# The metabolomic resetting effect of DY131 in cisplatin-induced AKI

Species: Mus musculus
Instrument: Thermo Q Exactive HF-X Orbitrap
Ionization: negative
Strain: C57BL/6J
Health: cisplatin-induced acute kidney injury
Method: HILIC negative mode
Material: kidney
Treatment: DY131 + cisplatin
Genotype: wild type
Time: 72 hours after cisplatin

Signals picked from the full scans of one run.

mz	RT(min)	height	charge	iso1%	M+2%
356.103	1.58	3.8e5	-	-	-
241.082	1.60	1.8e6	1	10	-
206.012	1.61	1.0e6	-	-	-
171.102	1.61	9.1e5	1	13	-
175.984	1.61	8.3e5	-	-	-
142.059	1.61	5.5e5	-	-	-
771.514	1.61	3.9e5	-	-	-
281.248	1.61	2.8e5	1	25	-
327.232	1.61	2.7e5	1	24	-
112.022	1.63	3.2e5	-	-	-
129.018	1.64	3.5e6	1	6	-
173.008	1.64	1.7e6	1	8	-
142.997	1.64	1.5e6	-	-	-
99.007	1.64	1.1e6	-	-	-
101.023	1.64	6.8e5	-	-	-
175.024	1.64	3.9e5	-	-	-
190.053	1.64	3.4e5	-	-	-
555.273	1.66	3.9e6	1	30	6
764.523	1.66	3.6e6	1	43	-
766.537	1.66	2.6e6	1	50	-
722.512	1.66	1.8e6	1	42	18
772.528	1.66	1.7e6	1	51	-
738.508	1.66	1.6e6	1	45	22
788.521	1.66	1.6e6	1	44	-
762.507	1.66	1.6e6	1	53	-
746.512	1.66	1.5e6	1	51	-
233.029	1.66	1.4e6	1	8	-
748.525	1.66	1.0e6	1	46	-
255.232	1.66	9.1e5	1	18	-
145.013	1.66	7.7e5	-	-	-
770.514	1.66	7.6e5	-	-	-
790.536	1.66	6.3e5	1	41	-
85.028	1.66	5.4e5	-	-	-
750.541	1.66	5.0e5	1	44	-
786.508	1.66	4.5e5	1	51	-
131.034	1.66	4.1e5	-	-	-
140.985	1.66	3.9e5	-	-	-
283.264	1.66	3.9e5	1	19	-
131.993	1.66	2.9e5	-	-	-
128.034	1.66	2.5e5	-	-	-
177.039	1.67	4.2e5	-	-	-
151.060	1.71	4.9e5	-	-	-
157.086	1.72	1.6e6	1	8	-
103.003	1.72	1.1e6	-	-	-
75.007	1.72	3.6e5	-	-	-
509.289	1.72	3.3e5	-	-	-
227.067	1.90	1.7e6	1	10	-
287.088	1.90	5.2e5	1	13	-
841.579	1.99	4.8e5	-	-	-
205.028	2.01	3.3e6	1	7	5
242.175	2.01	4.0e5	1	16	-
239.016	2.10	9.5e5	1	6	12
121.028	2.10	8.8e5	-	-	-
94.980	2.11	2.7e6	-	-	-
507.271	2.17	4.6e5	-	-	-
208.028	2.17	3.7e5	-	-	-
149.044	2.22	3.6e5	-	-	-
140.009	2.23	8.0e5	-	-	-
102.018	2.23	7.2e5	-	-	-
183.015	2.23	3.6e5	-	-	-
97.003	2.23	2.7e5	-	-	-
112.014	2.23	2.5e5	-	-	-
842.589	2.25	5.2e5	-	-	-
137.985	2.26	3.8e6	-	-	-
87.007	2.32	1.3e7	1	4	-
190.035	2.32	8.8e5	-	-	-
204.069	2.32	4.4e5	-	-	-
844.608	2.34	4.3e5	-	-	-
131.070	2.38	1.9e6	-	-	-
177.039	2.41	4.1e5	-	-	-
816.577	2.46	1.8e6	1	54	-
818.591	2.46	1.0e6	1	48	-
159.029	2.46	3.7e5	-	-	-
210.043	2.46	3.6e5	-	-	-
180.999	2.48	5.5e5	-	-	-
147.029	2.49	2.7e5	-	-	-
792.577	2.54	9.0e5	1	45	-
141.016	2.55	7.8e5	-	-	-
257.077	2.58	3.4e5	-	-	-
300.039	2.60	9.2e5	1	9	-
197.031	2.61	2.0e7	1	6	1
165.004	2.61	7.3e5	-	-	-
154.025	2.61	5.6e5	-	-	-
149.044	2.63	5.7e6	1	5	-
209.066	2.63	3.9e6	1	9	-
137.939	2.63	4.4e5	-	-	-
783.517	2.63	3.5e5	1	43	-
71.013	2.63	3.4e5	-	-	-
85.028	2.63	2.9e5	-	-	-
89.023	2.64	2.1e6	1	4	-
113.023	2.64	1.2e6	-	-	-
131.034	2.64	1.1e6	-	-	-
185.021	2.64	4.1e5	-	-	-
765.506	2.64	2.8e5	-	-	-
94.980	2.66	1.7e6	-	-	-
106.980	2.66	3.9e5	-	-	-
114.935	2.66	3.2e5	-	-	-
124.990	2.67	4.7e7	1	2	4
79.956	2.67	5.9e5	-	-	-
874.596	2.69	8.2e5	1	59	-
128.016	2.70	3.4e5	-	-	-
555.273	2.72	1.2e7	1	31	6
912.576	2.72	4.3e5	1	55	-
772.528	2.73	4.1e6	1	44	-
531.271	2.73	4.3e5	-	-	-
876.609	2.75	1.7e6	1	52	19
770.515	2.75	1.5e6	1	47	-
824.583	2.75	5.0e5	1	47	-
848.581	2.75	3.5e5	-	-	-
746.512	2.76	3.5e6	1	47	-
748.525	2.76	1.6e6	1	42	-
892.608	2.76	1.0e6	1	50	23
750.541	2.76	9.7e5	1	49	-
890.590	2.76	5.6e5	1	51	-
117.055	2.78	1.3e7	1	5	-
850.594	2.78	5.6e6	1	53	17
868.605	2.78	1.4e6	1	55	20
888.577	2.78	4.7e5	1	64	-
776.557	2.78	2.5e5	-	-	-
722.512	2.79	4.4e6	1	44	14
864.573	2.81	6.4e6	1	55	26
509.289	2.81	1.2e6	1	29	-
826.594	2.81	5.8e5	1	60	24
840.577	2.82	4.3e6	1	58	-
788.521	2.82	3.4e6	1	52	-
786.509	2.82	8.4e5	1	58	-
838.559	2.82	5.5e5	-	-	-
822.565	2.82	3.4e5	1	45	-
206.048	2.82	2.5e5	-	-	-
764.523	2.84	8.9e6	1	46	-
766.537	2.84	7.1e6	1	49	11
507.271	2.84	2.1e6	1	25	-
762.507	2.85	3.9e6	1	46	-
844.608	2.85	1.8e6	1	55	23
738.508	2.86	6.5e6	1	42	20
736.493	2.86	8.3e5	-	-	-
804.612	2.86	3.4e5	-	-	-
698.512	2.86	3.2e5	1	31	-
700.527	2.86	2.9e5	1	32	-
816.577	2.88	6.1e6	1	47	-
818.591	2.88	3.2e6	1	43	-
802.595	2.88	4.9e5	1	52	-
742.538	2.89	7.1e5	1	40	-
119.034	2.91	1.4e6	-	-	-
1000.622	2.91	6.5e5	1	48	-
984.591	2.91	4.7e5	1	55	51
982.576	2.91	4.3e5	1	52	-
201.024	2.91	2.7e5	-	-	-
792.576	2.92	2.4e6	1	48	15
361.124	2.92	1.3e6	1	16	-
303.083	2.94	1.1e7	1	13	-
111.019	2.94	8.0e6	1	5	-
714.506	2.94	8.9e5	1	42	24
976.623	2.94	8.6e5	1	55	20
958.578	2.94	5.9e5	-	-	-
108.044	2.94	3.5e5	-	-	-
1002.637	2.94	3.4e5	1	44	-
243.062	2.95	1.6e8	1	10	1
487.130	2.95	1.9e7	1	20	4
110.024	2.95	1.2e7	-	-	-
200.056	2.95	5.9e6	-	-	-
306.057	2.95	4.0e6	-	-	-
152.034	2.95	3.7e6	-	-	-
140.034	2.95	2.9e6	-	-	-
328.078	2.95	1.9e6	1	15	-
555.273	2.95	1.8e6	1	29	-
122.023	2.95	1.3e6	-	-	-
82.029	2.95	8.9e5	-	-	-
153.029	2.95	7.2e5	-	-	-
211.108	2.95	5.9e5	-	-	-
331.077	2.95	5.9e5	-	-	-
124.039	2.95	5.5e5	-	-	-
417.078	2.95	4.0e5	-	-	-
242.020	2.95	3.5e5	-	-	-
182.045	2.95	3.5e5	-	-	-
347.072	2.95	3.1e5	-	-	-
333.093	2.95	2.5e5	-	-	-
509.113	2.97	4.8e5	-	-	-
94.029	2.97	4.3e5	-	-	-
208.028	2.98	1.9e6	-	-	-
190.053	2.98	5.5e5	-	-	-
511.303	2.98	4.5e5	-	-	-
325.065	2.98	4.5e5	-	-	-
723.478	2.98	4.3e5	2	87	-
217.002	3.00	1.6e6	-	-	-
129.055	3.00	5.2e5	-	-	-
178.017	3.00	4.8e5	-	-	-
149.995	3.00	4.0e5	-	-	-
509.288	3.00	2.9e5	-	-	-
279.038	3.01	2.7e7	1	10	33
483.272	3.04	7.1e5	-	-	-
337.123	3.06	7.9e5	-	-	-
112.050	3.06	3.0e5	-	-	-
228.009	3.07	2.9e5	-	-	-
768.532	3.07	2.7e5	1	56	54
135.030	3.09	3.2e8	1	5	-
326.110	3.09	3.9e5	-	-	-
192.989	3.09	3.6e5	-	-	-
244.931	3.09	3.2e5	-	-	-
171.007	3.10	3.0e7	1	5	29
92.024	3.10	9.0e6	1	4	-
329.085	3.10	2.9e5	-	-	-
302.066	3.12	4.1e7	1	11	33
166.017	3.12	2.5e6	-	-	-
162.022	3.12	5.0e5	-	-	-
259.022	3.12	3.0e5	-	-	-
198.016	3.12	2.9e5	-	-	-
152.001	3.13	6.4e6	-	-	-
134.046	3.13	5.0e6	-	-	-
226.996	3.13	2.4e6	-	-	-
213.016	3.13	2.2e6	-	-	-
92.927	3.13	1.8e6	-	-	-
231.045	3.13	1.4e6	-	-	-
226.012	3.13	9.7e5	-	-	-
215.013	3.13	7.7e5	-	-	-
108.901	3.13	5.7e5	-	-	-
170.023	3.13	4.6e5	-	-	-
110.898	3.13	3.8e5	-	-	-
103.002	3.13	3.2e5	-	-	-
96.921	3.13	2.8e5	-	-	-
229.048	3.15	4.1e6	-	-	-
94.924	3.15	1.2e6	-	-	-
146.866	3.15	1.1e6	-	-	-
144.869	3.15	1.0e6	-	-	-
208.985	3.15	5.7e5	-	-	-
130.888	3.15	3.8e5	-	-	-
128.891	3.15	3.4e5	-	-	-
142.997	3.16	1.2e6	-	-	-
148.862	3.16	3.4e5	-	-	-
339.115	3.16	3.1e5	-	-	-
361.202	3.18	8.3e5	1	29	-
385.223	3.18	3.9e5	-	-	-
140.975	3.19	5.1e5	-	-	-
193.978	3.19	2.6e5	-	-	-
173.985	3.22	1.0e6	-	-	-
129.996	3.22	4.3e5	-	-	-
236.092	3.22	3.6e5	-	-	-
221.029	3.24	1.4e6	-	-	-
222.026	3.24	1.4e6	-	-	-
117.018	3.24	1.2e6	-	-	-
329.190	3.24	1.2e6	1	17	-
228.993	3.24	6.1e5	-	-	-
237.091	3.24	5.2e5	-	-	-
135.970	3.25	9.2e5	-	-	-
192.958	3.25	2.7e5	-	-	-
208.028	3.28	2.1e6	-	-	-
737.536	3.28	6.2e5	1	40	42
112.050	3.28	2.5e5	-	-	-
181.036	3.30	1.1e6	1	6	-
592.364	3.30	6.0e5	2	65	-
371.208	3.30	5.1e5	1	21	-
98.023	3.31	3.9e7	1	5	-
735.523	3.31	2.7e5	1	62	-
251.078	3.31	2.5e5	-	-	-
761.582	3.33	1.9e6	1	44	-
202.108	3.33	1.1e6	-	-	-
87.007	3.33	1.0e6	-	-	-
759.566	3.33	1.0e6	1	43	-
94.980	3.33	4.2e5	-	-	-
800.590	3.33	3.1e5	1	56	-
244.154	3.33	2.8e5	-	-	-
137.985	3.34	6.5e5	-	-	-
201.024	3.34	3.8e5	-	-	-
111.019	3.36	2.6e6	-	-	-
155.001	3.36	9.1e5	-	-	-
217.002	3.37	1.4e6	-	-	-
141.016	3.37	9.1e5	-	-	-
869.673	3.37	6.5e5	1	51	-
871.691	3.37	4.5e5	1	45	-
356.219	3.37	2.7e5	-	-	-
843.659	3.39	2.6e5	1	51	-
279.233	3.39	2.5e5	-	-	-
172.097	3.40	2.9e6	-	-	-
196.047	3.42	4.6e5	-	-	-
157.035	3.43	4.8e7	1	4	1
114.030	3.43	4.6e6	-	-	-
97.003	3.43	3.1e6	-	-	-
162.041	3.43	2.2e6	1	5	-
140.009	3.43	5.3e5	-	-	-
315.081	3.43	5.1e5	-	-	-
95.951	3.43	4.8e5	-	-	-
256.068	3.43	4.1e5	-	-	-
195.010	3.43	2.6e5	-	-	-
103.039	3.45	8.6e6	1	4	-
859.601	3.45	8.3e5	1	41	14
220.064	3.45	4.5e5	-	-	-
210.043	3.45	3.7e5	-	-	-
857.587	3.45	3.1e5	1	50	-
192.066	3.46	9.2e6	-	-	-
188.034	3.46	4.5e5	-	-	-
737.536	3.46	4.0e5	1	41	40
144.044	3.46	3.1e5	-	-	-
761.581	3.48	8.5e6	1	44	11
687.543	3.48	6.5e5	1	35	-
214.108	3.48	2.5e5	-	-	-
800.590	3.48	2.5e5	-	-	-
759.566	3.49	3.6e6	1	46	-
170.081	3.49	5.2e5	-	-	-
685.530	3.49	3.0e5	1	46	-
109.051	3.49	2.7e5	-	-	-
139.984	3.52	8.3e6	-	-	-
141.979	3.52	7.2e5	-	-	-
626.345	3.54	1.5e6	1	30	-
129.018	3.54	4.1e5	-	-	-
602.347	3.55	1.1e6	1	35	-
101.023	3.57	2.9e6	-	-	-
178.050	3.57	4.7e5	-	-	-
867.541	3.57	3.1e5	-	-	-
909.550	3.58	2.2e6	1	51	21
883.532	3.58	2.2e6	1	49	-
183.081	3.58	1.2e6	-	-	-
223.081	3.58	9.7e5	-	-	-
192.033	3.58	4.2e5	-	-	-
843.538	3.58	3.2e5	-	-	-
907.531	3.58	3.2e5	1	56	-
224.165	3.58	3.1e5	-	-	-
163.060	3.58	2.6e5	-	-	-
885.551	3.60	1.2e7	1	52	16
172.097	3.60	1.3e6	-	-	-
188.092	3.60	3.4e5	-	-	-
881.519	3.62	1.9e6	1	50	-
857.520	3.62	1.8e6	1	46	20
578.345	3.62	1.1e6	1	31	-
117.055	3.62	6.1e5	-	-	-
464.314	3.62	5.2e5	1	29	-
115.039	3.62	5.2e5	-	-	-
462.298	3.63	8.2e5	-	-	-
524.278	3.63	7.8e5	1	30	-
500.277	3.65	2.2e6	1	30	-
834.528	3.65	1.2e6	1	51	24
832.513	3.65	2.5e5	-	-	-
810.530	3.66	6.2e6	1	48	13
158.081	3.66	4.9e6	1	7	-
808.513	3.66	9.9e5	1	50	-
436.283	3.66	9.7e5	1	23	-
806.496	3.66	6.6e5	1	43	-
781.504	3.66	3.1e5	-	-	-
460.282	3.66	2.5e5	-	-	-
582.378	3.68	9.0e6	1	31	7
190.053	3.68	3.9e6	1	7	-
508.340	3.68	1.9e6	1	31	-
782.497	3.68	1.7e6	1	50	15
861.552	3.68	3.7e5	1	60	-
580.361	3.69	1.5e6	-	-	-
506.325	3.69	3.0e5	-	-	-
514.285	3.71	5.0e5	-	-	-
833.519	3.71	3.6e5	-	-	-
568.362	3.71	3.2e5	-	-	-
156.066	3.72	2.2e6	-	-	-
578.345	3.72	9.1e5	-	-	-
786.528	3.72	5.7e5	1	53	-
243.135	3.72	3.3e5	-	-	-
554.346	3.74	1.5e7	1	28	5
480.310	3.74	5.1e6	1	23	3
255.232	3.74	5.1e5	1	22	-
524.279	3.74	3.2e5	1	33	-
593.356	3.74	3.1e5	-	-	-
161.081	3.75	1.1e6	-	-	-
500.277	3.75	8.7e5	-	-	-
566.383	3.75	4.0e5	-	-	-
478.293	3.78	3.2e6	1	26	-
162.022	3.80	2.8e6	1	5	4
540.366	3.80	2.5e6	1	29	-
466.330	3.80	9.1e5	1	27	-
476.278	3.81	4.1e5	-	-	-
452.278	3.83	2.8e6	1	25	-
464.313	3.83	3.8e5	-	-	-
438.297	3.87	1.0e6	1	22	-
584.393	3.89	2.7e5	-	-	-
144.066	3.92	1.7e6	-	-	-
322.949	3.92	9.0e5	-	-	-
324.946	3.92	7.6e5	-	-	-
151.025	3.93	3.6e7	1	5	-
108.019	3.93	4.2e5	-	-	-
214.021	3.93	3.7e5	-	-	-
210.017	3.95	4.2e5	-	-	-
419.106	3.95	3.7e5	-	-	-
131.993	3.95	2.7e5	-	-	-
186.113	3.95	2.5e5	-	-	-
267.073	3.96	1.5e8	1	11	1
535.154	3.96	7.2e6	1	22	5
135.030	3.96	5.7e6	-	-	-
330.069	3.96	1.7e6	-	-	-
803.236	3.96	8.9e5	1	29	-
303.049	3.96	6.4e5	-	-	-
231.991	3.96	3.9e5	-	-	-
142.050	3.98	3.9e5	-	-	-
557.135	3.98	3.1e5	-	-	-
357.105	4.01	1.2e6	-	-	-
89.023	4.02	1.9e8	1	4	1
187.041	4.02	4.3e6	1	6	-
186.045	4.02	1.0e6	-	-	-
179.055	4.02	8.2e5	-	-	-
87.007	4.02	7.5e5	-	-	-
88.792	4.02	5.7e5	-	-	-
92.033	4.02	3.7e5	-	-	-
201.037	4.02	3.1e5	-	-	-
221.012	4.04	7.1e5	-	-	-
103.039	4.13	4.9e6	1	4	-
100.021	4.16	5.1e5	-	-	-
